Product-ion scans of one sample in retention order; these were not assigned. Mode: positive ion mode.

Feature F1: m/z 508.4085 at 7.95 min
BIG PEAKS (above 30% of base peak): 159.102 427.339. MID-SIZE PEAKS (5-30%): 107.085 121.102 123.083 125.063 125.097 136.118 139.112 142.096 143.085 149.132 168.009 185.140 187.149 191.179 197.121 203.177 207.141 216.145 231.215 258.230 265.260 297.276 311.299 428.342 473.360 505.250.

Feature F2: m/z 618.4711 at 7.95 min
BIG PEAKS (above 30% of base peak): 141.114 615.513 618.464. MID-SIZE PEAKS (5-30%): 117.090 127.114 129.070 132.112 135.046 147.115 159.096 159.124 167.088 199.120 283.314 307.231 326.233 329.209 341.228 377.195 417.352 529.382 543.241 597.196 603.470 615.433 616.358 616.412 616.558.

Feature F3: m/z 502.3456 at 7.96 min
BIG PEAKS (above 30% of base peak): 405.356 406.360. MID-SIZE PEAKS (5-30%): 105.038 109.068 115.036 147.114 149.133 163.113 179.142 185.118 191.171 195.124 196.127 215.180 283.244 366.708 405.306 407.365 421.358 422.385 441.365 483.166 499.375 500.379 500.412. SMALL PEAKS (below 5%): 112.095 163.145 169.047.

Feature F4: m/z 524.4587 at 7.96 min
BIG PEAKS (above 30% of base peak): 507.422 508.433. MID-SIZE PEAKS (5-30%): 95.087 97.101 109.101 127.074 133.085 143.100 147.108 152.093 177.111 207.175 221.142 238.190 248.206 259.057 265.174 283.176 299.170 313.308 377.303 411.245 419.369 443.301 489.361 490.364 491.387 509.425.

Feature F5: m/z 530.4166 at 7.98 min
BIG PEAKS (above 30% of base peak): 530.411. MID-SIZE PEAKS (5-30%): 135.118 143.104 153.056 157.128 199.122 286.182 313.220 426.329 431.273 450.422 451.421 510.444 527.329 527.364 528.386. SMALL PEAKS (below 5%): 107.090 142.939 149.092 155.111 262.202 287.183 321.207 370.238 383.207 485.835 497.378 528.423.

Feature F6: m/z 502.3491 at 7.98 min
BIG PEAKS (above 30% of base peak): 405.357 406.361. MID-SIZE PEAKS (5-30%): 117.068 119.084 149.130 150.135 161.128 183.137 189.173 191.153 215.179 217.033 231.213 248.203 283.237 298.962 407.359 423.361 423.409 449.115 460.077 499.374 502.344. SMALL PEAKS (below 5%): 117.090 133.085 140.983 147.120 177.158.

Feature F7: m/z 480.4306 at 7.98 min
BIG PEAKS (above 30% of base peak): 463.399. MID-SIZE PEAKS (5-30%): 95.089 107.082 109.100 111.120 119.088 133.086 149.133 160.949 177.104 177.110 189.165 193.120 221.142 236.184 239.148 240.146 248.236 255.226 313.315 329.242 352.309 364.697 367.249 436.365 442.378 464.406 480.426.

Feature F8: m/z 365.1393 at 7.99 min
BIG PEAKS (above 30% of base peak): 365.136. MID-SIZE PEAKS (5-30%): 105.068 129.070 145.102 147.113 149.024 158.104 191.108 201.119 218.131 238.150 243.202 261.250 266.183 271.251 275.086 282.211 292.929 317.197 347.222 363.257. SMALL PEAKS (below 5%): 199.117 255.210.

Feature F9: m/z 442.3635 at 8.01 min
BIG PEAKS (above 30% of base peak): 95.086 106.077 121.099 123.114 129.090 130.079 133.103 135.113 143.092 147.118 173.132 185.104 187.150 195.139 203.181 207.172 224.019 225.190 227.203 233.187 265.202 269.224 273.226 303.229 375.178 423.360 424.365 439.312.

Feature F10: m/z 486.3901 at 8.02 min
BIG PEAKS (above 30% of base peak): 486.383. MID-SIZE PEAKS (5-30%): 112.085 119.049 143.101 161.134 179.111 210.122 214.167 229.221 233.172 236.930 251.153 253.209 255.129 275.122 385.281 397.319 399.334 410.460 427.346 435.323 441.334 453.363 468.310 470.334 483.369 483.411 484.370.

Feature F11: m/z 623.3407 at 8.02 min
BIG PEAKS (above 30% of base peak): 93.071 111.087 119.088 123.081 135.045 136.044 161.096 162.104 209.086 217.163 225.065 235.088 251.204 371.241 483.380 621.403. MID-SIZE PEAKS (5-30%): 95.086 111.123 127.148 139.112 193.112 245.103 255.714 295.230 341.250 343.306 462.340 585.443.

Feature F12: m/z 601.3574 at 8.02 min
BIG PEAKS (above 30% of base peak): 135.044 161.096. MID-SIZE PEAKS (5-30%): 99.044 125.098 130.156 131.051 136.043 137.057 146.072 146.102 147.060 160.118 161.059 162.099 192.104 203.004 207.084 228.111 251.113 259.194 269.115 295.168 295.989 296.129 430.306 580.489 599.301 599.427.

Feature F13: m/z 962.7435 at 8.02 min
BIG PEAKS (above 30% of base peak): 962.736. MID-SIZE PEAKS (5-30%): 115.082 115.114 231.195 247.202 289.240 311.293 318.260 327.293 366.411 423.827 431.226 486.287 503.353 624.318 922.059. SMALL PEAKS (below 5%): 123.078 125.094 189.011 227.200 233.175 243.180 407.304 426.315 489.350 922.162 959.662 961.194.

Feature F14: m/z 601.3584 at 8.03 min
BIG PEAKS (above 30% of base peak): 135.044 161.096 295.169. MID-SIZE PEAKS (5-30%): 136.046 146.071 162.097 269.116 599.431. SMALL PEAKS (below 5%): 101.061 112.081 118.078 123.043 125.060 133.065 141.115 161.063 161.126 191.064 191.177 247.165 255.209 270.122 295.124 296.170 345.154 365.286 407.304 412.335.

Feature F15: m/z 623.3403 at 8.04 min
BIG PEAKS (above 30% of base peak): 623.334. MID-SIZE PEAKS (5-30%): 91.054 108.057 117.068 118.038 161.095 162.099 179.132 196.118 229.127 287.250 340.402 341.247 432.201 591.892 602.386 621.443. SMALL PEAKS (below 5%): 111.076 121.098 135.049 211.181 221.139 244.136 307.182 323.102 335.184 401.140 476.286.

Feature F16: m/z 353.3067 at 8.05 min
BIG PEAKS (above 30% of base peak): 353.303. MID-SIZE PEAKS (5-30%): 99.066 104.060 116.982 137.131 140.160 151.153 155.139 185.039 212.025 226.179 227.053 229.188 248.993 288.697 295.158 307.264 308.284 311.149 313.289 315.284 331.303 332.312 333.308 335.294 349.308 351.160 351.207.

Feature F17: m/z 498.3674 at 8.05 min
BIG PEAKS (above 30% of base peak): 381.275 439.318 495.342 498.364. MID-SIZE PEAKS (5-30%): 125.094 137.098 143.108 173.156 177.131 210.990 217.119 225.160 231.198 237.215 238.217 273.146 355.257 356.269 382.280 395.293 396.293 423.288 424.302 440.321 441.329 495.844 496.342 496.381.

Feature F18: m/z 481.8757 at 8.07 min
BIG PEAKS (above 30% of base peak): 115.111 173.152 479.351 480.356 481.877. MID-SIZE PEAKS (5-30%): 119.095 125.063 139.120 214.152 221.219 231.192 233.174 239.729 269.721 270.724 291.225 298.739 301.211 311.221 365.291 383.323 384.336 405.330 429.294 445.363 463.387 465.353 479.486.

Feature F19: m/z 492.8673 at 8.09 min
BIG PEAKS (above 30% of base peak): 173.154 481.871 482.370 484.347 484.850 492.861. MID-SIZE PEAKS (5-30%): 115.111 117.091 135.115 149.135 185.134 214.155 231.195 233.176 243.176 251.190 269.724 272.193 301.219 439.349 457.371 473.358 476.378 477.398 482.872 483.374 485.351 490.383.

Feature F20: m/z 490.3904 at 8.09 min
BIG PEAKS (above 30% of base peak): 115.113 173.154 175.134 269.718 481.872 482.370 484.351 484.856 490.386. MID-SIZE PEAKS (5-30%): 135.115 137.136 159.114 207.177 214.155 251.186 257.223 270.225 272.193 289.236 298.736 369.321 439.357 447.284 457.370 458.374 463.358 482.878 485.356.

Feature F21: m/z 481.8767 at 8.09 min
BIG PEAKS (above 30% of base peak): 115.112 173.156 175.136 214.154 231.198 233.174 237.221 269.725 272.197 289.238 298.738 299.729 347.270 383.330 384.329 405.330 407.305 463.368 479.350 480.355 481.876. MID-SIZE PEAKS (5-30%): 99.048 101.098 133.092 226.038 249.201 274.233 311.248.

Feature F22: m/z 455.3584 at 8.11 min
BIG PEAKS (above 30% of base peak): 91.058 109.101 120.090 133.105 136.123 141.077 145.104 149.094 155.105 161.132 163.105 165.092 179.111 203.180 204.187 215.140 219.180 229.198 231.136 259.220 263.164 282.194 301.121 319.238 423.362 439.358 440.348 441.370.

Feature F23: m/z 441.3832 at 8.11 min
BIG PEAKS (above 30% of base peak): 91.054 95.089 97.065 111.081 118.075 127.108 131.089 133.102 135.122 138.139 139.112 147.118 149.096 150.137 178.119 187.144 193.164 205.157 217.145 259.236 285.265 310.249 328.268 339.277 371.299 395.818 423.299 423.366.

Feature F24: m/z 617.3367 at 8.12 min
BIG PEAKS (above 30% of base peak): 617.332. MID-SIZE PEAKS (5-30%): 109.064 112.084 123.940 127.090 141.110 142.939 147.115 185.082 195.060 200.117 221.074 240.096 243.928 245.100 246.003 269.245 271.169 333.164 449.326 470.386 472.345 497.384 499.391 538.466 539.471 614.466 615.435.

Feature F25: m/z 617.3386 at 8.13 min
BIG PEAKS (above 30% of base peak): 617.331. MID-SIZE PEAKS (5-30%): 141.115 142.936 497.380 513.368 537.377 538.466 614.472 615.450. SMALL PEAKS (below 5%): 115.078 125.063 142.109 147.081 159.078 159.125 189.122 195.059 216.185 239.081 311.283 385.265 406.373 483.393 497.318 514.391 537.438 597.419 614.433.

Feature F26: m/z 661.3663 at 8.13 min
BIG PEAKS (above 30% of base peak): 121.044 149.026 159.081 193.062 239.088 317.168 411.282 467.369 541.408 542.411 582.490 607.937 616.446 625.444 631.809 658.439. MID-SIZE PEAKS (5-30%): 97.024 111.043 121.099 152.041 214.147 336.263 367.184 408.368 411.858 419.238 538.469 582.405.

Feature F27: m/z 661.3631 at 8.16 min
BIG PEAKS (above 30% of base peak): 661.357. MID-SIZE PEAKS (5-30%): 133.101 183.059 221.138 239.085 243.147 527.321 541.412 557.409 581.414 582.487 650.970 659.471. SMALL PEAKS (below 5%): 95.086 131.115 168.102 195.025 265.105 343.258 431.387 483.275 507.401 540.718 542.411 577.499 581.456 618.403 636.355.

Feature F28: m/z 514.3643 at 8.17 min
BIG PEAKS (above 30% of base peak): 297.218. MID-SIZE PEAKS (5-30%): 95.053 123.040 140.123 168.110 181.088 191.105 200.204 211.094 211.138 215.131 298.226 311.235 339.228 340.225 341.246 355.255 356.257 358.000 359.129 395.288 397.272 398.266 415.281 453.317 456.311 494.400 514.358.

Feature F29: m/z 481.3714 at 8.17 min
BIG PEAKS (above 30% of base peak): 479.348. MID-SIZE PEAKS (5-30%): 107.088 110.104 121.097 124.122 153.129 173.159 184.137 195.134 207.101 209.192 223.193 231.157 234.178 237.227 239.158 248.241 255.227 269.205 273.259 281.807 314.278 347.793 383.328 397.378 420.359 479.219 479.441.

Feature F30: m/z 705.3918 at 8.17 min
BIG PEAKS (above 30% of base peak): 705.382. MID-SIZE PEAKS (5-30%): 107.084 131.010 204.173 239.082 256.229 365.139 585.439 586.432 587.444 601.425 702.491. SMALL PEAKS (below 5%): 117.092 163.156 183.207 195.061 231.175 262.167 287.149 288.154 291.179 308.197 355.788 366.154 377.797 481.372 576.214 580.790.

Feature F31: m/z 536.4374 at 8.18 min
BIG PEAKS (above 30% of base peak): 536.430. MID-SIZE PEAKS (5-30%): 91.050 107.084 118.075 119.092 127.074 131.081 143.111 146.117 149.104 151.106 175.149 183.110 186.155 197.110 233.229 243.162 249.238 256.274 261.093 288.201 387.336 470.230 484.876 493.402 499.319 521.529 533.371.

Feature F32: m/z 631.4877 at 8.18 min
BIG PEAKS (above 30% of base peak): 141.114. MID-SIZE PEAKS (5-30%): 98.074 99.048 105.067 107.092 108.020 112.087 123.942 125.098 134.098 142.109 155.094 157.098 157.121 205.191 209.109 225.047 233.175 283.214 298.185 333.280 394.395 419.222 537.436 554.457 555.444 584.894 628.429.

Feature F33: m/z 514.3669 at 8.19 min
BIG PEAKS (above 30% of base peak): 123.040 297.219 339.233. MID-SIZE PEAKS (5-30%): 111.076 118.073 178.098 181.085 189.121 207.092 211.093 217.125 228.902 229.192 232.083 233.175 298.218 299.219 302.900 310.305 321.214 327.203 339.284 355.257 366.373 378.203 397.267 456.841 511.398.

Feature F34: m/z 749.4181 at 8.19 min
BIG PEAKS (above 30% of base peak): 629.461 630.456 648.469 649.479. MID-SIZE PEAKS (5-30%): 97.095 141.117 147.117 173.158 193.161 195.062 209.160 239.083 287.139 291.151 298.748 301.152 325.134 327.760 366.297 371.241 514.353 576.419 598.469 647.477 648.549 718.170 730.514 746.489.

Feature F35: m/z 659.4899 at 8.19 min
BIG PEAKS (above 30% of base peak): 99.042 102.069 133.059 133.089 149.133 173.114 233.173 279.110 286.250 359.227 463.396 501.383 518.804 545.379 558.452 576.380 582.401 582.472 634.470 650.950 653.451 655.214 656.509 657.354 657.423 657.469 657.756 657.971.

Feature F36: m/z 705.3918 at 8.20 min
BIG PEAKS (above 30% of base peak): 705.382. MID-SIZE PEAKS (5-30%): 585.433 586.434. SMALL PEAKS (below 5%): 142.936 151.029 195.059 239.088 265.097 283.113 309.121 311.279 320.804 337.267 337.313 344.719 358.162 365.131 397.275 520.704 537.372 604.438 605.457 621.433 625.427 626.503 627.534 659.503 703.468.

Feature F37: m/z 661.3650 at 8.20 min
BIG PEAKS (above 30% of base peak): 177.113 541.410 542.403 581.399 651.471 659.470. MID-SIZE PEAKS (5-30%): 103.985 133.086 142.942 147.084 149.021 154.094 196.062 220.176 221.136 232.129 243.115 254.298 265.093 282.201 283.105 287.147 339.200 518.913 557.400 582.482 650.969 651.963.

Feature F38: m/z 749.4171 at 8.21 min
BIG PEAKS (above 30% of base peak): 629.459 749.411. MID-SIZE PEAKS (5-30%): 125.094 151.033 181.934 216.133 283.124 471.356 630.461 631.466 647.470 648.471 669.518. SMALL PEAKS (below 5%): 173.153 194.160 195.064 231.094 249.213 282.228 365.149 443.281 593.484 649.471 670.561 744.064 746.497 747.439 747.557.

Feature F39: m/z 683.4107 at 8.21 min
BIG PEAKS (above 30% of base peak): 603.445 604.449. MID-SIZE PEAKS (5-30%): 107.047 149.099 170.048 209.014 244.173 262.189 264.273 291.152 291.722 316.231 319.769 329.141 347.244 423.327 483.319 559.410 560.420 564.387 598.493 599.485 603.831 605.451 606.456 629.488 657.971 681.483.

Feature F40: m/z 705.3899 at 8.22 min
BIG PEAKS (above 30% of base peak): 705.383. MID-SIZE PEAKS (5-30%): 142.939 585.431 586.438. SMALL PEAKS (below 5%): 96.052 133.087 135.117 239.089 239.148 244.046 265.094 266.099 277.111 283.116 287.147 299.230 309.125 365.140 416.824 498.374 595.491 604.434 605.446 607.432 625.476 626.512 659.487 703.489.

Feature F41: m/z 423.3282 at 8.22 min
BIG PEAKS (above 30% of base peak): 423.323. MID-SIZE PEAKS (5-30%): 107.086 127.112 132.103 132.998 133.085 142.999 147.122 149.136 158.107 174.993 177.166 187.021 233.193 257.227 261.048 283.238 325.282 337.103 341.186 359.214 361.314 377.341 378.315 379.210 381.330 385.343 421.311.

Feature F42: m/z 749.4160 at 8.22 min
BIG PEAKS (above 30% of base peak): 629.460 749.409. MID-SIZE PEAKS (5-30%): 142.938 630.457 631.467 648.481 743.062. SMALL PEAKS (below 5%): 107.090 119.054 135.118 160.146 174.156 189.165 265.103 309.128 313.176 319.037 321.171 449.314 456.328 477.137 585.440 649.478 650.490 669.527 670.528 699.481 747.007.

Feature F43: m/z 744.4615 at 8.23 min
BIG PEAKS (above 30% of base peak): 647.472 648.475. MID-SIZE PEAKS (5-30%): 141.108 142.942 143.106 147.122 161.934 171.098 173.127 200.168 212.109 227.137 299.251 337.116 353.156 373.190 402.320 487.256 534.454 576.391 629.460 639.951 643.534 649.478 663.446 692.437 699.528 742.553.

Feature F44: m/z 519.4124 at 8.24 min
BIG PEAKS (above 30% of base peak): 173.154 510.893 511.393 513.369. MID-SIZE PEAKS (5-30%): 115.112 117.091 175.133 177.092 203.163 214.157 231.195 233.172 241.198 243.177 251.184 257.230 269.716 272.196 289.239 298.742 311.292 347.276 356.783 405.316 511.893 512.398 513.866 514.371.

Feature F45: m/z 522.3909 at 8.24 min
BIG PEAKS (above 30% of base peak): 115.112 117.090 173.152 233.175 243.176 510.891 511.392 513.366 513.870 519.405 519.901 520.407 522.385. MID-SIZE PEAKS (5-30%): 174.155 175.134 214.154 231.197 269.717 272.195 298.745 301.223 311.295 347.279 511.896 512.399 514.378 515.372 520.416.

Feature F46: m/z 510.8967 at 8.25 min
BIG PEAKS (above 30% of base peak): 173.155 243.159 508.400 510.891. MID-SIZE PEAKS (5-30%): 115.111 117.089 125.094 143.107 175.131 185.133 191.186 231.195 233.174 241.201 244.163 249.200 269.722 270.234 270.721 291.220 297.214 299.247 330.737 349.253 353.324 369.250 453.271 502.893.

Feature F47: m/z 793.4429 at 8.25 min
BIG PEAKS (above 30% of base peak): 793.435. MID-SIZE PEAKS (5-30%): 117.064 121.099 125.096 177.165 185.077 199.092 204.173 207.098 263.198 270.273 282.148 299.729 311.191 332.170 372.061 376.241 454.376 481.367 501.321 513.353 577.341 629.462 673.489 674.500 692.515 693.490 791.591.

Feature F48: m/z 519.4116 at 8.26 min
BIG PEAKS (above 30% of base peak): 173.153 510.892 511.394 513.370 519.405. MID-SIZE PEAKS (5-30%): 115.111 117.091 175.131 214.156 231.198 232.193 233.174 241.201 243.174 269.721 272.195 289.235 298.741 299.245 301.219 311.214 327.759 347.273 429.284 463.360 511.896 513.868 514.374.

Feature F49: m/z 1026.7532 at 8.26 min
BIG PEAKS (above 30% of base peak): 1021.773 1022.783 1023.197 1023.789. MID-SIZE PEAKS (5-30%): 155.032 157.123 159.118 165.089 173.154 175.165 179.116 208.106 219.908 231.194 232.204 303.960 355.255 389.253 396.887 403.237 448.302 473.976 483.310 524.375 533.397 541.375 1024.364 1024.789.

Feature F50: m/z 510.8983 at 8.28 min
BIG PEAKS (above 30% of base peak): 115.112 173.153 214.155 233.178 508.402 509.397 510.893. MID-SIZE PEAKS (5-30%): 117.091 119.082 125.099 143.103 212.180 231.193 234.176 241.202 243.183 251.187 269.720 272.197 291.217 298.743 301.217 327.763 328.257 347.266 405.322 473.363 491.384.

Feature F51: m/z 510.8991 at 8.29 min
BIG PEAKS (above 30% of base peak): 115.112 173.154 231.195 241.197 269.719 508.395. MID-SIZE PEAKS (5-30%): 117.091 118.095 133.103 157.129 174.157 203.169 214.154 233.173 235.132 243.177 261.208 270.218 272.200 289.236 291.216 298.736 301.222 347.281 365.293 387.281 507.361 509.395.

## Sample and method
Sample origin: Homo sapiens
Mass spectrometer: maXis
Material: skin swab
Title: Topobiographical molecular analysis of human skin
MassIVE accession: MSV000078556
